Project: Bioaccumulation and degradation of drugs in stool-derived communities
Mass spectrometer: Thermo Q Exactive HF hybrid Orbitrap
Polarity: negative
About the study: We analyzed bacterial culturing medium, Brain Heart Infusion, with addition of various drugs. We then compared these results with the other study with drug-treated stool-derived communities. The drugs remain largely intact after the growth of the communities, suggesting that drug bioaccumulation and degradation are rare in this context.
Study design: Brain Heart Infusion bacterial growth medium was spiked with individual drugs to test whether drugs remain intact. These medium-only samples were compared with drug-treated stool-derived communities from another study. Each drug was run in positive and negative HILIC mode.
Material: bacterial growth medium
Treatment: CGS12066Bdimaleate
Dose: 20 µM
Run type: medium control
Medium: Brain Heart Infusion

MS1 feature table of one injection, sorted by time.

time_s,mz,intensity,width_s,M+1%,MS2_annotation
20,231.932,5.4e6,3,-,
20,146.938,2.8e6,10,-,
20,100.933,1.9e6,3,-,
21,190.928,4.3e6,10,3,
21,128.035,1.8e6,2,-,
21,257.035,1.8e6,2,9,
21,217.017,1.8e6,2,-,C8H9O5S-
23,128.035,2.6e6,2,6,
24,393.278,2.1e6,2,23,
24,403.307,2.0e6,2,23,
25,128.035,3.1e6,3,5,
25,256.135,3.1e6,2,-,
25,144.045,2.5e7,2,10,C9H6NO-
25,150.019,1.0e7,1,7,
25,242.140,5.1e6,2,13,
25,228.124,4.8e6,1,11,C11H18NO4-
25,166.050,3.2e6,2,-,
25,180.103,2.9e6,2,-,
25,122.032,2.8e6,1,-,
25,204.066,1.9e6,1,-,
25,141.001,1.6e6,1,-,
25,112.985,2.8e7,2,3,
25,189.076,1.7e7,2,9,C8H13O5-
25,187.007,1.5e7,2,7,C7H7O4S-
25,158.924,1.5e7,2,-,
25,195.114,6.1e6,2,12,C10H15N2O2-
25,283.034,3.7e6,2,14,
25,188.986,3.3e6,2,-,
25,126.904,3.3e6,2,-,
25,136.040,3.0e6,2,9,
25,154.980,3.0e6,2,-,
25,68.995,2.6e6,2,-,
25,203.002,2.1e6,2,-,
25,160.920,2.0e6,1,-,
26,91.003,3.4e6,8,-,
26,122.024,1.9e6,2,-,
26,126.952,8.4e6,1,-,CH3O3S2-
27,115.003,1.1e7,2,-,C4H3O4-
27,61.987,1.9e6,3,-,
28,71.013,6.9e6,1,-,
28,193.090,1.8e6,3,-,
28,115.003,7.5e7,2,5,C4H3O4-
28,82.953,2.7e6,7,-,
28,253.062,1.7e6,2,-,
29,228.124,4.2e6,2,12,C11H18NO4-
29,130.087,3.4e6,2,-,
29,101.024,2.1e6,2,-,
30,200.092,3.8e7,3,10,C9H14NO4-
30,156.102,9.5e6,3,9,C8H14NO2-
30,234.077,3.4e6,4,13,C12H12NO4-
30,112.985,1.2e7,2,-,
30,142.087,2.4e6,2,-,
31,200.129,1.0e7,3,10,
31,140.035,6.1e6,2,10,
31,126.952,2.6e6,1,-,CH3O3S2-
31,186.077,8.5e6,4,10,C8H12NO4-
31,307.073,3.2e6,2,-,
31,107.049,1.8e6,3,11,
32,131.071,2.9e7,3,6,C6H11O3-
32,126.952,6.8e6,2,-,CH3O3S2-
32,151.039,4.1e6,2,10,
32,175.061,3.9e6,2,7,C7H11O5-
32,137.024,3.8e6,4,9,
32,186.113,3.3e6,3,11,C9H16NO3-
32,234.113,2.4e6,4,16,
32,117.055,2.7e6,1,-,
32,428.186,2.4e6,3,22,
33,117.055,1.3e7,2,-,C5H9O3-
34,115.003,2.5e8,5,4,C4H3O4-
34,71.013,2.6e7,2,3,
34,231.014,3.9e6,5,8,
34,145.050,3.4e6,2,9,C6H9O4-
34,252.997,5.2e6,4,10,
35,71.013,2.5e7,3,3,
35,91.003,3.4e6,12,4,
35,165.055,2.6e6,6,10,C9H9O3-
35,117.055,2.6e7,3,5,C5H9O3-
35,71.013,2.5e7,5,3,
35,114.981,4.2e6,5,5,
36,89.024,1.5e7,3,3,
36,130.087,2.6e6,7,-,
36,161.045,1.9e6,7,-,C6H9O5-
37,129.055,5.1e6,2,-,
37,259.109,3.5e6,6,12,cyclo(tyrosyl-prolyl); C14H16N2O3 [M-H]-
37,115.025,3.2e6,2,7,
37,103.039,1.1e7,2,4,C4H7O3-
38,172.097,1.4e7,4,8,C8H14NO3-
38,110.957,5.8e6,2,-,
38,116.006,3.6e6,2,-,
38,61.987,1.2e7,2,-,
38,158.082,3.9e6,2,-,
38,130.087,2.5e6,16,-,
40,110.975,2.4e6,4,-,
40,110.957,6.7e6,4,-,
40,146.965,3.5e6,6,-,
41,61.987,1.6e7,3,-,
41,241.899,1.4e7,5,-,
41,158.082,9.9e6,3,-,
41,214.880,7.2e6,5,-,
41,158.045,2.2e6,9,-,C6H8NO4-
